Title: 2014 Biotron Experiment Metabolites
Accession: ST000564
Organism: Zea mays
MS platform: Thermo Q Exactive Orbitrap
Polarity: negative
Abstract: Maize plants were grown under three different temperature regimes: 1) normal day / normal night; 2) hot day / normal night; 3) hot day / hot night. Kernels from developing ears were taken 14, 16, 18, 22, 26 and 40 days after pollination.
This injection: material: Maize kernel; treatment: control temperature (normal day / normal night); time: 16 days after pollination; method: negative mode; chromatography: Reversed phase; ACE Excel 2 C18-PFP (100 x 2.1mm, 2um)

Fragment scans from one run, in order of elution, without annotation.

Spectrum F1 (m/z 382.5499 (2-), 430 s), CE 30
78.9585/999, 96.9693/34, 115.0036/55, 134.0474/693, 158.9255/65, 174.9803/34, 178.9488/49, 206.0672/241, 211.0005/104, 272.9561/59, 315.0728/233, 323.1340/41, 339.0772/212, 357.0899/138, 408.0124/46, 419.0442/138, 686.1483/47

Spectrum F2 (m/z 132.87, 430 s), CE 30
71.0131/38, 96.9694/24, 115.0039/83, 132.8675/999

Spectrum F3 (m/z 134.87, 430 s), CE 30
96.9693/977, 107.0362/999

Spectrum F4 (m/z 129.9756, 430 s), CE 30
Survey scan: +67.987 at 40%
57.0837/33, 59.0131/120, 61.9876/999, 66.9703/31, 69.0805/34, 73.0287/46, 82.9034/32, 84.9848/223, 85.0286/38, 87.0447/124, 102.9884/195, 103.0037/37, 116.9476/57

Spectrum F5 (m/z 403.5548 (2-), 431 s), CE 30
78.9585/999, 96.9695/64, 101.4562/54, 111.0202/121, 134.0474/364, 158.9250/248, 165.4838/53, 170.9418/85, 189.6433/56, 198.9360/545, 199.9362/57, 206.0468/112, 211.0007/59, 272.9563/108, 461.0555/57, 491.1684/66, 580.3283/57, 623.2943/57

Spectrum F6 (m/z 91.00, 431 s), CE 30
55.0118/816, 58.9749/914, 59.0671/789, 60.0905/927, 65.0945/779, 68.0516/917, 70.9991/926, 71.8795/962, 71.9705/957, 74.9184/999, 81.8997/825

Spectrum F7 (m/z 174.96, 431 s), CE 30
118.9660/110, 146.9613/999

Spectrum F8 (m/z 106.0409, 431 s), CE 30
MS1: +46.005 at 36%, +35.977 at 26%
65.0137/161, 75.3424/149, 106.0410/999

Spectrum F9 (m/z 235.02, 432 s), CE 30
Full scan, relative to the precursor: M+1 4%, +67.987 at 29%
78.9585/39, 103.9201/35, 166.9229/159, 167.0323/999, 235.0215/38

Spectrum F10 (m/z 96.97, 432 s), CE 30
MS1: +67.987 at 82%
78.9585/999, 96.9694/207

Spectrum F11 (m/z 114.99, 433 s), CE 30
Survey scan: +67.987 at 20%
68.9950/999, 69.9986/544, 72.0081/174, 74.0239/165, 88.0399/142, 102.9892/160

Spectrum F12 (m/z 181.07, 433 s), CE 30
68.9951/99, 83.0247/32, 86.9859/152, 92.9195/62, 92.9933/85, 112.9857/999, 136.9098/40, 136.9835/475, 181.0717/55

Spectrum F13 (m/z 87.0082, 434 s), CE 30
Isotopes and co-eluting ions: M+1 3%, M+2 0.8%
58.9591/33, 59.0133/46, 63.8874/38, 87.0084/999

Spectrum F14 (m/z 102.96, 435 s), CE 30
57.0335/201, 59.0130/999, 66.9536/153, 74.9611/656, 75.0503/166, 100.9724/157

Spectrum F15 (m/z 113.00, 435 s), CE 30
68.9950/999, 84.9901/38

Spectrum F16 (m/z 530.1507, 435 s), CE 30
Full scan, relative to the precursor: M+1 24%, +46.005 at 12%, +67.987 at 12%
162.0563/148, 167.0355/37, 188.0358/151, 190.9281/50, 206.0452/999, 207.0506/45, 248.0566/191, 308.0780/36, 410.1093/46

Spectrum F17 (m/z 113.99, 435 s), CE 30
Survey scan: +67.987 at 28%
68.9950/999, 84.9902/37

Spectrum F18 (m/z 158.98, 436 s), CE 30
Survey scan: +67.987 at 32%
102.9883/302, 130.9837/999, 131.9838/89

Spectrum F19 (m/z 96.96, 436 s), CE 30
78.9585/999, 96.9598/317

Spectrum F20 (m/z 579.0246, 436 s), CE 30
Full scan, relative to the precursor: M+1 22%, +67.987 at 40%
55.0667/88, 70.9058/80, 111.0198/144, 174.9560/157, 234.9929/499, 257.7647/94, 293.9059/110, 302.9809/686, 323.2935/106, 351.0402/670, 393.0319/145, 397.0456/999, 402.9951/218

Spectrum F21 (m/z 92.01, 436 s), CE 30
65.0137/999, 73.9165/157, 74.0705/137

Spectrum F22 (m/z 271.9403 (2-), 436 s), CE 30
51.0588/36, 51.4109/34, 52.3902/34, 58.1280/36, 78.9584/999, 111.0196/585, 184.9499/55, 204.6127/36, 204.9028/160, 220.7458/42, 256.8737/67, 318.8302/85, 332.1870/38, 342.8300/44, 352.8990/201, 464.9220/83, 491.7616/40, 492.0827/41

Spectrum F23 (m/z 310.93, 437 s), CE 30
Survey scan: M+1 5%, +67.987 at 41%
146.9614/227, 174.9561/999

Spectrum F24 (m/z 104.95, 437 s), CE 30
57.2145/999, 90.5213/837

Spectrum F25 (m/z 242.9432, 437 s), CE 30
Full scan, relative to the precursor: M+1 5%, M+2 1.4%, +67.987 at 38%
146.9613/805, 174.9560/999

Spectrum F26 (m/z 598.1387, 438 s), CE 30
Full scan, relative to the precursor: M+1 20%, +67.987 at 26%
206.0455/505, 228.0275/999, 270.0384/60, 530.1511/56

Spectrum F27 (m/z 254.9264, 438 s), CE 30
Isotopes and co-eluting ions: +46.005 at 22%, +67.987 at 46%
78.9584/502, 92.1041/85, 112.9853/53, 124.9835/72, 158.9513/48, 186.9412/999, 212.0362/160

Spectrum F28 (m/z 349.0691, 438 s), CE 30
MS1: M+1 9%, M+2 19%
82.8824/826, 97.0886/812, 104.0840/999, 266.7292/782, 281.1127/956, 330.7164/886

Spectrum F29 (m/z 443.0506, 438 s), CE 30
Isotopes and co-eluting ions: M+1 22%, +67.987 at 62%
102.9567/476, 112.9853/189, 206.9970/131, 231.8674/112, 234.9924/974, 244.9965/97, 249.0073/190, 261.0079/111, 277.0040/128, 303.0179/131, 351.0400/999, 397.0414/98

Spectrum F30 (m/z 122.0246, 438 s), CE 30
94.0290/264, 94.9803/394, 95.0134/999, 122.0251/819

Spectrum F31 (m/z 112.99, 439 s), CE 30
68.9951/999, 84.9899/42

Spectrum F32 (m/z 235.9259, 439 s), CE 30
103.9200/285, 166.9241/170, 167.0319/999, 169.0510/165, 181.0874/115, 192.9517/126, 211.1084/120

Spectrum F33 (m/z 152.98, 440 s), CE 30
64.9983/159, 108.9887/999, 109.0292/64, 112.9856/41, 152.9783/259

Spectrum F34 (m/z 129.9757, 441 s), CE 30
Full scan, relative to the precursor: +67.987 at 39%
57.0338/30, 61.9877/999, 73.0288/33, 84.9846/145, 85.0288/33, 87.0448/46, 102.9885/130, 116.9476/40

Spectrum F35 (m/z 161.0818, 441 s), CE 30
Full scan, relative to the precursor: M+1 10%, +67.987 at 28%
59.0131/114, 71.0130/86, 71.0495/116, 73.0289/191, 85.0289/80, 87.0445/74, 89.0240/32, 99.0447/206, 101.0242/60, 104.9859/32, 113.0241/20, 115.0400/113, 115.0767/35, 117.0557/454, 131.0349/75, 132.9174/18, 132.9806/136, 161.0822/999

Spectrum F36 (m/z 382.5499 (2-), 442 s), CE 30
68.7297/52, 78.9585/999, 92.1095/69, 93.0779/53, 96.9690/88, 102.0440/49, 113.0204/55, 134.0473/551, 158.9249/82, 159.8477/59, 173.0214/97, 178.9489/53, 339.0777/219, 384.9148/49, 419.0390/67, 440.6179/56, 455.4295/50, 652.5934/57

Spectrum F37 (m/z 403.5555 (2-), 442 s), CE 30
78.9585/999, 111.0202/72, 112.9860/59, 126.4331/62, 134.0466/461, 154.9466/73, 158.9251/257, 170.9417/98, 195.8320/58, 198.9363/556, 199.9364/101, 206.0454/111, 346.0569/85, 369.3860/57, 381.0863/71, 408.0130/66, 461.0528/76, 595.4698/62

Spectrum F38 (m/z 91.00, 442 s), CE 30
61.2542/934, 73.5929/999

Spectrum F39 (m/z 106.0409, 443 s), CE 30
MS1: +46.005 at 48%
50.8200/209, 54.9634/198, 61.0348/182, 62.5847/236, 106.0409/999

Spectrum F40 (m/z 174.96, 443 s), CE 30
118.9664/104, 146.9613/999, 174.9562/87

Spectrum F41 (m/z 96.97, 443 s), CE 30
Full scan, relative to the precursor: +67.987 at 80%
78.9585/999, 96.9694/195

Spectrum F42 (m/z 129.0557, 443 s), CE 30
61.9877/999, 83.0358/48, 84.9847/406, 85.0292/37, 116.9473/211, 129.0555/155

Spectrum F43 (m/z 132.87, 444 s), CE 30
71.0131/36, 96.9693/84, 115.0040/165, 132.8675/999

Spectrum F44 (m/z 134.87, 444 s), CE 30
90.9579/999, 93.8794/847, 108.1235/909

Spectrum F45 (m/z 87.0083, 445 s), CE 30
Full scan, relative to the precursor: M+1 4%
50.6661/41, 53.3496/37, 54.5674/43, 55.9158/40, 59.0130/49, 82.7138/37, 87.0083/999

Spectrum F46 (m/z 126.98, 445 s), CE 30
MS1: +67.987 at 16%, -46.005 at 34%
82.9889/999, 126.9795/135

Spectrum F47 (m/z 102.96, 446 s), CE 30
59.0130/999, 74.9611/601, 96.0182/279, 102.9563/279

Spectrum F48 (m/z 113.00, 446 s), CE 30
68.9951/999, 84.9904/43

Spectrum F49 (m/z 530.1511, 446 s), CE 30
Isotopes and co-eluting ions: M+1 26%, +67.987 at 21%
160.0405/47, 162.0562/200, 206.0456/999, 207.0494/61, 530.1535/34

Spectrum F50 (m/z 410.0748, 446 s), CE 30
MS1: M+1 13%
68.9951/384, 112.9857/999

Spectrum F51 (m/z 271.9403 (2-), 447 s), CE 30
53.4775/39, 56.0979/39, 58.8209/41, 78.9586/999, 111.0198/746, 154.6043/45, 155.4386/48, 158.9514/86, 300.8190/95, 352.8935/195, 464.9216/58, 485.6540/41, 498.3221/40

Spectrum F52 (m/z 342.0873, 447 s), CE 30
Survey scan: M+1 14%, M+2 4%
134.0474/999, 296.0825/41

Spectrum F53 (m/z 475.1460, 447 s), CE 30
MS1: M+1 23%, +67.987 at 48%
89.0239/853, 161.0457/999

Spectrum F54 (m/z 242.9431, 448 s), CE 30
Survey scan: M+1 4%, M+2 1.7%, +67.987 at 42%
146.9613/793, 174.9561/999

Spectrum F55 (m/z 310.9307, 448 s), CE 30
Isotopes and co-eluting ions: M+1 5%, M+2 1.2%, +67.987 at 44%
146.9613/207, 174.9561/999

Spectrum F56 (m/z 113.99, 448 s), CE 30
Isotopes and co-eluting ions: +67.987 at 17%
68.9950/999, 84.9901/43

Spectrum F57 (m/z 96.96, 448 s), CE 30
78.9585/999, 96.9599/305

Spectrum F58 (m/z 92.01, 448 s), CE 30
62.9223/135, 65.0137/999, 66.0495/145, 81.9673/139

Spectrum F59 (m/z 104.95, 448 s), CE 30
52.1111/999, 81.7162/946, 101.1373/934

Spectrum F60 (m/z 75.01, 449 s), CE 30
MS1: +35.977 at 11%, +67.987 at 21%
53.7187/10, 60.4041/12, 72.9926/57, 75.0081/999

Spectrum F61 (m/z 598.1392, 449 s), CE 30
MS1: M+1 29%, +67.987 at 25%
206.0454/387, 207.0494/35, 228.0274/999, 229.0304/53, 270.0388/130, 288.9606/30, 304.9933/32, 350.3262/37, 510.8875/38, 530.1455/54

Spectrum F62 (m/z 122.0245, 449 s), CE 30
94.0293/381, 94.9804/495, 95.0137/515, 113.8572/227, 122.0248/999

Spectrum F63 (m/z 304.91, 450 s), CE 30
146.9611/426, 174.9558/999, 198.9932/50

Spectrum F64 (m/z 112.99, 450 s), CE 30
68.9951/999, 84.9902/45

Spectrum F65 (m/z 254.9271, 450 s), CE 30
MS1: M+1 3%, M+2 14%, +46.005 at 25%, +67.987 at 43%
58.0022/43, 78.9584/446, 102.0824/46, 112.9858/109, 115.0404/72, 124.9842/55, 143.0701/46, 186.9412/999, 192.0627/49, 194.0435/51, 194.9810/95, 197.0442/60

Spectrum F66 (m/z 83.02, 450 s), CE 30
53.7923/770, 57.0672/768, 68.1911/756, 68.4696/999

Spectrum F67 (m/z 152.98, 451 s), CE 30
64.9982/148, 108.9886/999, 152.9781/239

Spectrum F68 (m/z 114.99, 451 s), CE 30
59.0132/136, 68.9951/999, 69.9985/263, 71.0496/163, 74.0238/124, 85.9715/121, 97.9307/125

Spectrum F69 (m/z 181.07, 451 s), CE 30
68.9951/69, 86.9860/101, 92.9194/59, 92.9933/87, 112.9857/999, 136.9098/47, 136.9835/439, 181.0719/67

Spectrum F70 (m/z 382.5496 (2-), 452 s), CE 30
66.0033/69, 71.6997/61, 78.9585/999, 88.5202/86, 92.1041/112, 96.9692/95, 109.0292/347, 133.2008/73, 134.0473/429, 138.0188/71, 153.0073/72, 153.0189/534, 178.9480/127, 315.0730/572, 325.0938/94, 339.0773/111, 419.0452/87

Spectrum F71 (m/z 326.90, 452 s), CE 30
102.9483/350, 146.9389/999, 174.9563/72, 190.9292/174, 198.9926/564, 217.0030/297, 255.2826/31, 259.0140/56

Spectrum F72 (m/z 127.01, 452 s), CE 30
82.9889/999, 98.9838/57, 114.9517/52

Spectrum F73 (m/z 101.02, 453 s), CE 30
57.0338/802, 61.9875/591, 72.9926/999, 73.0288/498, 85.9310/504, 86.0910/464

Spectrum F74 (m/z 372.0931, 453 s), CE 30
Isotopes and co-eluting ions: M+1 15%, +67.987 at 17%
71.0132/31, 122.0248/47, 123.0327/36, 138.0559/999, 139.0592/34, 166.0507/33
